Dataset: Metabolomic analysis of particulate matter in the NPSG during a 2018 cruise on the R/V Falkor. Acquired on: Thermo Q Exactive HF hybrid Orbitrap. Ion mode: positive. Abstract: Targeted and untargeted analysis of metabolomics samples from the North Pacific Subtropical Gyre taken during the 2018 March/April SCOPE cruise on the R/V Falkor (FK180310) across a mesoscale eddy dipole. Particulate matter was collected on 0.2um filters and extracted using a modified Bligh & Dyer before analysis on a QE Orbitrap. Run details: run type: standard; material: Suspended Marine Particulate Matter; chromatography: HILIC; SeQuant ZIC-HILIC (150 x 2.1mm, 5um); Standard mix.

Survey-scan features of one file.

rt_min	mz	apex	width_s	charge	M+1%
10.34	439.995	1.2e5	162	-	-
10.34	227.024	6.3e4	194	-	-
10.34	254.999	5.5e4	39	-	-
10.36	151.062	1.2e5	11	-	-
10.36	60.058	6.4e4	29	-	-
10.36	147.113	5.3e4	11	-	-
10.36	138.103	5.1e4	14	-	-
10.36	244.155	5.1e4	21	-	-
10.37	394.007	9.9e4	103	-	-
10.37	284.106	7.9e4	15	-	-
10.37	128.082	5.6e4	33	-	-
10.37	112.087	5.6e4	36	-	-
10.37	364.233	5.4e4	18	-	-
10.37	236.095	5.3e4	5	-	-
10.37	226.180	5.2e4	16	-	-
10.37	105.114	5.0e4	4	-	-
10.37	151.123	4.9e4	15	-	-
10.37	336.326	4.3e4	17	-	-
10.37	269.138	4.2e4	12	-	-
10.37	330.965	3.9e4	16	-	-
10.39	129.066	1.4e5	12	-	-
10.39	362.084	1.0e5	10	-	-
10.39	350.017	1.0e5	195	-	-
10.39	221.023	9.9e4	245	-	-
10.39	95.049	6.5e4	23	-	-
10.39	312.017	6.0e4	13	-	-
10.39	169.134	4.7e4	28	-	-
10.39	136.087	4.6e4	15	-	-
10.40	63.064	1.9e5	250	-	-
10.42	94.544	1.3e5	55	-	-
10.42	83.018	1.3e5	16	-	-
10.42	171.065	8.3e4	43	-	-
10.42	379.097	7.3e4	11	-	-
10.42	362.217	6.8e4	48	-	-
10.42	155.029	6.0e4	33	-	-
10.42	232.119	5.4e4	7	-	-
10.42	222.057	5.0e4	12	-	-
10.42	395.008	4.8e4	13	-	-
10.42	276.181	4.1e4	11	-	-
10.42	184.057	4.0e4	6	-	-
